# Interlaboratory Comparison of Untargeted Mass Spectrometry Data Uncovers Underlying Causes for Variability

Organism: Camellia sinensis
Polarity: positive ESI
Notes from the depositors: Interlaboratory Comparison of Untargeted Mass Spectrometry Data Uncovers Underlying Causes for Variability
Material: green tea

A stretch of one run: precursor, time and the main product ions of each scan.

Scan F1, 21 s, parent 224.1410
>30%: [93.0703 / 165.0549]
10-30%: [97.9695 / 121.0653]
<10%: [60.0816 / 79.0539 / 91.0559 / 101.9494 / 113.9646 / 119.0523 / 137.9661 / 141.9585 / 166.0586 / 167.9142]

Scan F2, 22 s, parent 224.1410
>30%: [93.0702 / 165.0559]
10-30%: [101.9506 / 121.0650 / 146.9972 / 166.9592 / 182.9016]
<10%: [79.0531 / 91.0545 / 119.0500 / 138.9732 / 144.9384 / 166.0586 / 182.9620]

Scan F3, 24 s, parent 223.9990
>30%: [93.0703 / 121.0657 / 165.0554 / 182.9031]
10-30%: [79.0544 / 101.9499 / 142.9524 / 146.9976 / 166.0606 / 166.9585]
<10%: [97.9688 / 138.9131 / 181.9030 / 186.9439]

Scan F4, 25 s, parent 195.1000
>30%: [113.9647 / 135.0460 / 138.0659]
10-30%: [71.9538 / 72.9358 / 109.9587 / 136.0478 / 154.1331]
<10%: [95.0623 / 116.9739 / 137.0507 / 138.9641 / 154.9074 / 154.9570]

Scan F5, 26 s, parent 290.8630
>30%: [169.0097 / 192.0536 / 194.0435 / 211.0724 / 249.0449 / 259.0918]
10-30%: [87.0555 / 122.9244 / 139.0408 / 170.0434 / 200.0446 / 203.0449 / 251.0398 / 277.1032]

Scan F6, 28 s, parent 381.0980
>30%: [201.0145 / 219.0280]

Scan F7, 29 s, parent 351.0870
>30%: [127.0406 / 208.0603 / 256.0814 / 269.1117 / 317.1346]
10-30%: [130.0871 / 174.0422 / 174.0705 / 174.0828 / 245.0552 / 263.0576 / 272.0668 / 275.0555 / 335.1526]

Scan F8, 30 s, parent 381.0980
>30%: [201.0169 / 219.0282 / 244.9789 / 306.9765]
10-30%: [134.9797 / 137.0486 / 191.0033 / 200.9864 / 216.9855 / 244.9929 / 262.9887 / 288.9651]
<10%: [172.9972 / 260.9727]

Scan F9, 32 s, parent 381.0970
>30%: [201.0155 / 219.0246 / 235.0236 / 244.9766 / 305.0139 / 306.9791]
10-30%: [172.9913 / 200.9901 / 216.9842 / 219.0032 / 260.9733 / 262.9920 / 306.0196 / 307.0096]

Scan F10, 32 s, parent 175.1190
>30%: [84.0446 / 158.0817]
10-30%: [107.0004 / 116.0068 / 129.1031 / 130.0511]
<10%: [85.0294 / 85.0489 / 97.9936 / 112.0762 / 130.0873 / 130.1042 / 159.0851]

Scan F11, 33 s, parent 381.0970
>30%: [219.0242 / 235.0219 / 244.9798 / 259.0123 / 305.0179 / 306.9823 / 307.0110]
10-30%: [154.9410 / 200.9889 / 201.0128 / 216.9853 / 219.0003 / 260.9783 / 306.0173]

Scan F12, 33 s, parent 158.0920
>30%: [97.9946 / 107.0008 / 116.0058]
10-30%: [76.9986 / 85.0295 / 86.0043 / 107.9993 / 130.0866]
<10%: [67.9919 / 79.0215 / 99.9912 / 108.9947 / 117.0045 / 130.0507]

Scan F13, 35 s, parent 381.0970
>30%: [216.9836 / 219.0271 / 244.9789 / 247.0412 / 306.9798 / 307.0060]
10-30%: [134.9787 / 200.9859 / 201.0149 / 235.0210 / 259.0096 / 260.9740 / 277.0478 / 288.9701]

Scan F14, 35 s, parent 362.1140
>30%: [185.0431 / 191.0388 / 200.0447 / 203.0530]
10-30%: [182.0333 / 261.0265 / 281.0698]
<10%: [85.0284 / 127.0391 / 145.0504 / 204.0581 / 272.0661 / 279.0384 / 321.0507]

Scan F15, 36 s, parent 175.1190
>30%: [84.0441 / 97.9946 / 107.0003 / 116.0059 / 158.0813]
10-30%: [86.0038 / 129.1025 / 130.0492 / 137.0017]
<10%: [77.0000 / 79.0208 / 98.9918 / 134.9574 / 159.0887]

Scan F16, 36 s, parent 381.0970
>30%: [244.9795 / 306.9779]
10-30%: [134.9782 / 172.9908 / 187.0204 / 200.9903 / 201.0116 / 219.0244 / 229.0240 / 247.0338 / 247.0473 / 259.0419 / 260.9734 / 265.0497]

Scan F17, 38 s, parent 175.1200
>30%: [97.9944 / 107.0005 / 116.0055]
10-30%: [76.9987 / 86.0035 / 107.9983 / 137.0024 / 158.0816]
<10%: [84.0449 / 98.9932 / 108.9952 / 117.0045 / 130.0465 / 134.9555]

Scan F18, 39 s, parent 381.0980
>30%: [150.9510 / 216.9863 / 244.9786 / 260.9777 / 288.9810 / 306.9801]
10-30%: [201.0190 / 218.9669 / 218.9974 / 220.9818 / 226.9872 / 244.9932 / 265.0501 / 270.9708]

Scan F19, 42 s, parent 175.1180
>30%: [84.0448 / 158.0815]
10-30%: [97.9942 / 107.0008 / 116.0058 / 129.1028 / 130.0504 / 159.0846]
<10%: [76.9973 / 117.0047 / 130.0861 / 130.1072 / 134.9570 / 137.0025]

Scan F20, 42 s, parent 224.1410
>30%: [93.0701 / 165.0552]
10-30%: [121.0653 / 166.0583]
<10%: [58.0647 / 60.0810 / 79.0546 / 91.0544 / 94.0749 / 119.0482 / 146.9967 / 148.9569]

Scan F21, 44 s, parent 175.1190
>30%: [84.0448 / 158.0818]
10-30%: [129.1031 / 130.0504]
<10%: [97.9944 / 107.0003 / 116.0059 / 130.0866 / 130.1059 / 159.0846]

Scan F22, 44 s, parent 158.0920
>30%: [85.0290 / 97.9949 / 107.0003 / 116.0061 / 130.0871]
10-30%: [72.0446 / 76.9987 / 84.0451 / 86.0037 / 108.0001 / 108.9957 / 111.0919 / 112.0766 / 130.0495]

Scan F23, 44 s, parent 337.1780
>30%: [158.0809 / 208.0610 / 253.1185 / 301.1391]
10-30%: [114.0919 / 150.9527 / 194.0811 / 238.0714 / 254.1197 / 256.0818 / 265.1180 / 283.1326 / 302.1426 / 319.1505]

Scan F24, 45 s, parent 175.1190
>30%: [84.0449 / 107.0003 / 116.0064 / 158.0820]
10-30%: [97.9946 / 129.1020 / 130.0497 / 137.0043 / 159.0854]
<10%: [86.0038 / 98.9919 / 117.0064 / 130.0893 / 134.9561]

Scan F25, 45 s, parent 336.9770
>30%: [158.0814 / 179.9640 / 208.0609 / 253.1197 / 301.1390]
10-30%: [114.0919 / 150.9512 / 209.0630 / 238.0740 / 254.1214 / 256.0811 / 283.1279 / 302.1435 / 319.1501]

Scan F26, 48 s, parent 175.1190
>30%: [97.9944 / 107.0003 / 116.0061 / 158.0819]
10-30%: [76.9995 / 84.0445 / 86.0035 / 107.9993 / 129.1009 / 130.0543 / 134.9567 / 137.0012]
<10%: [79.0209 / 117.0037]

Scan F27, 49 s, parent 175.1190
>30%: [97.9947 / 107.0008 / 116.0058 / 137.0022 / 158.0819]
10-30%: [76.9998 / 86.0046 / 134.9562]
<10%: [79.0209 / 84.0438 / 98.9938 / 117.0045 / 130.0508 / 137.9996]

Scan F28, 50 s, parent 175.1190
>30%: [97.9949 / 107.0007 / 116.0053 / 137.0027]
10-30%: [76.9983 / 84.0448 / 107.9976 / 134.9572 / 158.0816]
<10%: [67.9929 / 79.0212 / 99.9883 / 129.1011 / 137.9984]

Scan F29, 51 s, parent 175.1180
>30%: [97.9953 / 106.9999 / 116.0057]
10-30%: [86.0043 / 134.9551 / 137.0007 / 158.0804]
<10%: [76.9989 / 84.0457 / 99.9900 / 107.9972 / 117.0050 / 129.1010 / 138.0000]

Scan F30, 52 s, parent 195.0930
>30%: [138.0667]
10-30%: [118.9264 / 133.9492 / 134.9553]
<10%: [106.9983 / 110.0719 / 113.9641 / 115.9369 / 135.0443 / 136.9306 / 139.0656 / 151.0415 / 165.0561 / 177.0559]

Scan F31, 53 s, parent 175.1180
>30%: [97.9945 / 107.0005 / 116.0050]
10-30%: [137.0018 / 158.0826]
<10%: [67.9925 / 76.9976 / 79.0195 / 84.0453 / 86.0052 / 98.9927 / 108.0012 / 117.0043 / 134.9588]

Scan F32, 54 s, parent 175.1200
>30%: [97.9945 / 107.0008 / 116.0059]
10-30%: [79.0232 / 107.9962 / 117.0037 / 134.9580 / 137.0029 / 158.0805]
<10%: [58.9879 / 76.9983 / 84.0463 / 108.9963 / 146.0085]

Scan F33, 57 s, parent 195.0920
>30%: [138.0671 / 195.0882]
10-30%: [133.9492]
<10%: [72.9361 / 106.9973 / 110.0714 / 113.9635 / 115.9387 / 118.9257 / 134.9560 / 135.0435 / 136.9338 / 139.0701 / 155.9760]

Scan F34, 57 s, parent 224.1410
>30%: [165.0552]
10-30%: [93.0698 / 121.0660 / 166.0582]
<10%: [79.0552 / 101.9495 / 119.0498 / 133.9479 / 146.9927 / 148.9559 / 150.9477 / 153.9162 / 167.0617 / 178.9482]

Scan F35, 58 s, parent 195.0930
>30%: [133.9478 / 138.0668]
10-30%: [118.9252 / 134.9562]
<10%: [61.0100 / 72.9370 / 100.9156 / 113.9637 / 115.9383 / 120.9232 / 135.0447 / 135.9586 / 136.9505 / 139.0707]

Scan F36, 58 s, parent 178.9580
>30%: [97.9682 / 106.9998 / 116.0056 / 134.9562 / 139.0013 / 141.9598]
10-30%: [84.9591 / 86.0041 / 97.9940 / 98.9595 / 107.9974 / 108.9931 / 120.9903]
<10%: [79.0201]

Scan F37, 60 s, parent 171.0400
>30%: [89.9403 / 96.9609 / 109.0291 / 112.9562 / 127.0389 / 128.9516 / 130.9669 / 153.0186]
10-30%: [107.0136 / 125.0224 / 131.9308 / 158.0807]
<10%: [89.0726 / 135.0078]

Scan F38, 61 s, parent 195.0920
>30%: [138.0668 / 195.0888]
10-30%: [133.9496]
<10%: [72.9371 / 110.0705 / 113.9643 / 114.9491 / 115.9354 / 118.9247 / 120.9260 / 134.9567 / 135.0453 / 136.9283 / 139.0685]

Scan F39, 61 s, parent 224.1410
>30%: [93.0710 / 165.0547]
10-30%: [121.0654 / 166.0603]
<10%: [58.0659 / 79.0529 / 119.0482 / 133.9494 / 146.9968 / 148.9568 / 150.9481 / 153.9138 / 167.0689 / 178.9483]

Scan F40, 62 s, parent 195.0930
>30%: [133.9494 / 134.9550 / 138.0668]
10-30%: [118.9252]
<10%: [72.9378 / 110.0722 / 113.9420 / 113.9651 / 114.9475 / 115.9392 / 135.0395 / 136.9334 / 139.0685 / 178.9469]

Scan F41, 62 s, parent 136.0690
>30%: [86.0054 / 97.9949 / 98.9609 / 107.0002 / 116.0066 / 119.0347]
10-30%: [67.9938 / 94.0403]
<10%: [76.9911 / 76.9986 / 80.9714 / 96.9600 / 99.9901 / 121.9741]

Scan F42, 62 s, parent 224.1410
>30%: [93.0705 / 121.0655 / 165.0551]
10-30%: [166.0596]
<10%: [60.0798 / 79.0549 / 94.0763 / 119.0493 / 133.9482 / 141.9563 / 148.9540 / 150.9534 / 167.0629 / 185.9129]

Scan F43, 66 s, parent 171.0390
>30%: [89.9397 / 96.9613 / 109.0291 / 112.9564 / 125.0239 / 127.0394 / 128.9513 / 130.9670 / 153.0184]
10-30%: [71.9307 / 89.0717 / 107.0135 / 113.9635 / 129.9498]

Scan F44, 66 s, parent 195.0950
>30%: [133.9494 / 138.0669]
10-30%: [118.9252 / 134.9573 / 135.0449 / 136.9320]
<10%: [72.9381 / 101.9214 / 110.0708 / 113.9644 / 114.9446 / 115.9404 / 139.0690 / 178.9466]

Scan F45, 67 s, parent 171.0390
>30%: [89.9402 / 96.9610 / 112.9566 / 128.9513 / 130.9675 / 153.0166]
10-30%: [72.9373 / 109.0301 / 125.0217 / 127.0396 / 131.9288]
<10%: [71.9293 / 89.0714 / 131.9672]

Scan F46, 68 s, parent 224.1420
>30%: [165.0555]
10-30%: [93.0705 / 121.0652 / 166.0560]
<10%: [79.0539 / 101.9509 / 117.9557 / 141.9552 / 146.9968 / 148.9638 / 150.9483 / 167.0661 / 178.0694 / 178.0798]

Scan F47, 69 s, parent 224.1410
>30%: [121.0651 / 165.0554]
10-30%: [93.0699 / 166.0569 / 178.0729]
<10%: [79.0198 / 79.0553 / 101.9505 / 119.0489 / 122.0683 / 140.9527 / 148.9570 / 150.9532 / 167.0738]

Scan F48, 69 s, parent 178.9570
>30%: [97.9696 / 107.0008 / 116.0062 / 134.9558 / 139.0010 / 141.9588]
10-30%: [84.9592 / 97.9957 / 120.9900]
<10%: [86.0034 / 98.9628 / 108.0000 / 108.9960 / 113.9625]

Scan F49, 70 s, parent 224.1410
>30%: [93.0697 / 165.0552]
10-30%: [121.0651 / 178.0737]
<10%: [79.0555 / 97.9688 / 101.9487 / 119.0486 / 138.9728 / 141.9359 / 141.9604 / 148.9544 / 166.0541 / 167.0704]

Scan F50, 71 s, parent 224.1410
>30%: [93.0703 / 121.0659 / 165.0553]
10-30%: [79.0534 / 166.0585]
<10%: [97.9675 / 101.9492 / 137.9629 / 142.9497 / 146.9953 / 148.9583 / 150.9557 / 167.0720 / 177.0551]

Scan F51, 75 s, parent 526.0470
>30%: [258.9537 / 289.9720 / 290.9788 / 321.9980 / 356.9891 / 365.9880 / 386.9636 / 418.9917 / 452.0241 / 495.0061]
10-30%: [291.9856 / 303.9874 / 366.9927 / 451.0166]

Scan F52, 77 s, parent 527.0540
>30%: [258.9536 / 289.9708 / 290.9796 / 303.9886 / 321.9978 / 356.9902 / 365.9882 / 366.9938 / 386.9655 / 418.9902 / 452.0255 / 495.0067]
10-30%: [291.9860 / 451.0164]

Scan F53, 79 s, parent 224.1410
>30%: [93.0709 / 165.0550]
10-30%: [121.0653 / 166.0603]
<10%: [58.0656 / 79.0545 / 91.0542 / 97.9689 / 101.9483 / 122.0677 / 141.9598 / 150.9525 / 167.0716 / 176.0450]

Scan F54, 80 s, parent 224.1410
>30%: [165.0552]
10-30%: [93.0697 / 121.0651]
<10%: [58.0655 / 79.0521 / 97.9689 / 101.9516 / 119.0474 / 133.9473 / 137.9636 / 148.9551 / 166.0584 / 167.9138 / 182.9625]

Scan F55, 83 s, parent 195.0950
>30%: [133.9488 / 138.0669]
10-30%: [113.9648 / 118.9254 / 134.9556 / 135.0438]
<10%: [72.9375 / 79.0205 / 110.0728 / 113.9401 / 115.9389 / 136.9252 / 139.0691 / 180.0660]

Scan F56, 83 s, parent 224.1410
>30%: [93.0702 / 121.0652 / 165.0551]
<10%: [58.0660 / 79.0540 / 97.9696 / 101.9501 / 119.0487 / 122.0697 / 138.9692 / 141.9572 / 148.9561 / 150.9526 / 166.0579]

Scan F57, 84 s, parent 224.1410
>30%: [165.0548]
10-30%: [93.0701 / 121.0653 / 166.0574]
<10%: [62.0205 / 79.0552 / 97.9687 / 101.9220 / 101.9507 / 113.9632 / 119.0488 / 141.9465 / 146.9974 / 150.9519]

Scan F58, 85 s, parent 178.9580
>30%: [97.9697 / 107.0015 / 139.0003 / 141.9593]
10-30%: [95.9748 / 97.9946 / 116.0078 / 120.9910 / 134.9557]
<10%: [67.9941 / 84.9611 / 98.9628 / 137.9625 / 162.9736]

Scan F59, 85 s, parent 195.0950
>30%: [133.9487 / 138.0671]
10-30%: [113.9645 / 118.9249 / 134.9556]
<10%: [72.9376 / 105.9166 / 110.0737 / 114.9486 / 115.9344 / 115.9427 / 135.0444 / 136.9317 / 139.0690]

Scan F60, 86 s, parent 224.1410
>30%: [165.0552]
10-30%: [93.0697 / 121.0648 / 166.0587]
<10%: [79.0556 / 97.9692 / 101.9508 / 113.9685 / 134.9563 / 141.9579 / 142.9758 / 148.9585 / 150.9513 / 179.0300]

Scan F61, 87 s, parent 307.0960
>30%: [139.0391 / 230.9141]
10-30%: [168.9179]
<10%: [113.0606 / 144.0457 / 151.0418 / 153.0174 / 154.9023 / 163.0385 / 200.9065 / 212.9094 / 231.9199 / 232.9007 / 232.9178]

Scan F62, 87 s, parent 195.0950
>30%: [133.9492 / 138.0671]
10-30%: [113.9640 / 118.9253 / 134.9564 / 135.0447]
<10%: [61.0111 / 72.9370 / 89.0617 / 110.0731 / 113.9406 / 115.9373 / 136.9311 / 139.0700]

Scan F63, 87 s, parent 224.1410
>30%: [165.0550]
10-30%: [93.0706 / 121.0644]
<10%: [58.0628 / 60.0821 / 79.0551 / 97.9686 / 101.9501 / 119.0505 / 148.9582 / 150.9514 / 151.0410 / 166.0573 / 206.9954]

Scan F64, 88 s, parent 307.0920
>30%: [139.0403 / 230.9146]
10-30%: [168.9178]
<10%: [140.0411 / 151.0402 / 163.0387 / 169.0472 / 181.0504 / 212.9076 / 214.9424 / 223.0649 / 232.9002 / 232.9149 / 250.9849]

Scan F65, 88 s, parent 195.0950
>30%: [133.9488 / 138.0664]
10-30%: [113.9637 / 118.9252]
<10%: [72.9370 / 79.0205 / 105.9181 / 110.0731 / 114.9489 / 115.9380 / 134.9567 / 135.0444 / 136.9319 / 139.0684]

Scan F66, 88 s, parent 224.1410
>30%: [93.0700 / 165.0551]
10-30%: [121.0647 / 166.0602]
<10%: [79.0547 / 97.9681 / 101.9507 / 119.0515 / 141.9595 / 142.9484 / 148.9561 / 150.9517 / 178.9486 / 182.9496]

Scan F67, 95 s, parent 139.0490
>30%: [86.0049 / 98.9605 / 102.0134]
10-30%: [76.9978 / 80.9450 / 96.9614 / 98.9850 / 100.9603 / 106.9993 / 111.0432 / 116.0051 / 121.9735]
<10%: [79.0196 / 121.0312]

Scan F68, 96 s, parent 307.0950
>30%: [139.0398 / 230.9155]
10-30%: [140.0446]
<10%: [140.0353 / 151.0364 / 163.0398 / 164.9651 / 168.9179 / 169.0523 / 181.0512 / 195.0632 / 214.9439 / 223.0613 / 249.8734]

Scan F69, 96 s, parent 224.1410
>30%: [121.0655 / 165.0553]
10-30%: [93.0697 / 101.9512 / 141.9594 / 166.0612]
<10%: [79.0536 / 91.0547 / 94.0750 / 97.9694 / 119.0517 / 133.9466 / 137.9667 / 142.9600]

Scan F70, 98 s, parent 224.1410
>30%: [93.0697 / 165.0554]
10-30%: [79.0546 / 97.9695 / 121.0643 / 166.0586]
<10%: [91.0541 / 94.0755 / 98.9763 / 101.9501 / 119.0494 / 141.9390 / 141.9616 / 182.9645]

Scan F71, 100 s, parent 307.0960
>30%: [139.0404 / 230.9178 / 243.1704]
10-30%: [163.0382 / 215.1380 / 249.8725]
<10%: [84.0809 / 140.0396 / 168.9187 / 181.0514 / 208.9564 / 230.8962 / 232.8966 / 244.1683]

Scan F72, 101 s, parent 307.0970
>30%: [139.0398 / 230.9160]
10-30%: [140.0426 / 151.0414 / 181.0493 / 228.9261 / 230.9007 / 232.8998 / 249.8700 / 289.0729]
<10%: [168.9158 / 200.9058 / 231.9232 / 243.1746]

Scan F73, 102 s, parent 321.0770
>30%: [139.0399]
10-30%: [151.0394 / 153.0203 / 183.0294 / 201.0497 / 229.0509 / 257.0405 / 275.0567 / 303.0506]
<10%: [125.0227 / 140.0426 / 150.0335 / 155.0363 / 269.0422]

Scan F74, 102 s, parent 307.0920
>30%: [139.0395 / 230.9144]
10-30%: [181.0502]
<10%: [135.0445 / 151.0409 / 168.9172 / 170.9123 / 184.9100 / 186.9131 / 200.9048 / 212.9046 / 228.9239 / 230.9574 / 232.9091]

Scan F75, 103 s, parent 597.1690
>30%: [303.0505]
10-30%: [304.0536]
<10%: [305.0553]

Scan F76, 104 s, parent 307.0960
>30%: [139.0396 / 230.9147]
10-30%: [168.9187]
<10%: [140.0444 / 151.0417 / 153.0199 / 163.0400 / 169.0539 / 170.9138 / 184.9104 / 195.0658 / 200.9092 / 289.0739 / 292.9654]

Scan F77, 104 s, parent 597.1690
>30%: [303.0503]
10-30%: [304.0545]
<10%: [305.0549]

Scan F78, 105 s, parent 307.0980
>30%: [139.0396 / 230.9148]
10-30%: [140.0430 / 163.0403 / 169.0493 / 249.8728]
<10%: [151.0384 / 164.9886 / 168.9149 / 180.9598 / 181.0474 / 184.9092 / 212.9061 / 225.9539]

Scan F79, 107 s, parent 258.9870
>30%: [179.9641 / 180.9587]
10-30%: [101.9523 / 134.9558 / 136.9334 / 198.9694 / 221.9862 / 243.0654 / 243.9468]
<10%: [151.0393 / 163.0404 / 178.9634 / 181.9608 / 216.9829]

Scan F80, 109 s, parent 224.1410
>30%: [93.0705 / 121.0657 / 165.0552]
10-30%: [97.9694 / 101.9494 / 166.0594]
<10%: [60.0812 / 79.0545 / 119.0514 / 122.0681 / 137.9661 / 138.9654 / 141.9577 / 165.0031]

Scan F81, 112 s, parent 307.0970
>30%: [139.0396]
10-30%: [140.0431 / 151.0396 / 163.0379 / 181.0499 / 230.9155]
<10%: [164.0456 / 169.0481 / 179.0627 / 184.9119 / 221.9865 / 223.0605 / 232.9038 / 265.9712]

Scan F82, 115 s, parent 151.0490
>30%: [72.9375 / 113.9640 / 123.0450 / 133.0292]
<10%: [70.9564 / 95.0514 / 105.0333 / 107.0505 / 111.9686 / 111.9848 / 124.0478 / 125.0558 / 134.0358 / 135.0462]

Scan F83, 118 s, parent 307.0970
>30%: [139.0398]
10-30%: [163.0402 / 181.0515]
<10%: [140.0427 / 151.0402 / 169.0507 / 195.0646 / 223.0606 / 230.9174 / 232.0269]

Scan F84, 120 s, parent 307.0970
>30%: [139.0396]
10-30%: [163.0399 / 181.0500]
<10%: [140.0436 / 147.0452 / 151.0404 / 153.0532 / 169.0511 / 223.0644 / 230.9045 / 230.9212 / 232.0292 / 247.0595 / 292.1117]

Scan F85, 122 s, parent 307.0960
>30%: [139.0393]
10-30%: [140.0424 / 163.0389 / 181.0521]
<10%: [123.0474 / 151.0391 / 169.0492 / 180.9596 / 195.0658 / 223.0585 / 230.9044 / 230.9224 / 265.9709 / 289.0724]

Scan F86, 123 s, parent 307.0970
>30%: [139.0397]
10-30%: [140.0424 / 163.0402 / 181.0517 / 230.9126]
<10%: [147.0448 / 151.0378 / 169.0525 / 180.9626 / 195.0639 / 223.0608 / 232.9012 / 265.9748 / 289.0748]

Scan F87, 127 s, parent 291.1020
>30%: [123.0437 / 139.0396]
10-30%: [147.0455 / 165.0546]
<10%: [124.0502 / 140.0428 / 148.0487 / 163.0400 / 165.9697 / 179.0712 / 207.0655 / 233.0480 / 249.0748 / 275.0537]

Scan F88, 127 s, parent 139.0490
>30%: [98.9623 / 98.9835 / 102.0130]
10-30%: [77.0002 / 79.0232 / 80.9443 / 80.9735 / 86.0026 / 100.9569 / 110.0718 / 111.0439]
<10%: [99.9584 / 107.0022 / 116.0086]

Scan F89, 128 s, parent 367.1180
>30%: [205.0464]
10-30%: [185.0443 / 206.0511]
<10%: [139.0383 / 153.0188 / 177.0544 / 187.0182 / 224.0205 / 272.1107 / 284.9842 / 290.0449 / 323.0786 / 329.0705 / 351.0647]

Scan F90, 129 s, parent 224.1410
>30%: [165.0558]
10-30%: [93.0707 / 97.9689 / 121.0666 / 166.0571]
<10%: [58.0659 / 79.0528 / 101.9504 / 119.0498 / 137.9632 / 138.9723 / 141.9593 / 155.0713 / 181.0505]

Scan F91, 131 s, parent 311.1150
>30%: [194.0809]
10-30%: [195.0842 / 251.0220]
<10%: [150.9502 / 165.9385 / 179.9356 / 194.9369 / 195.0355 / 195.9362 / 214.0663 / 233.0394 / 242.9656 / 249.0243 / 295.0173]
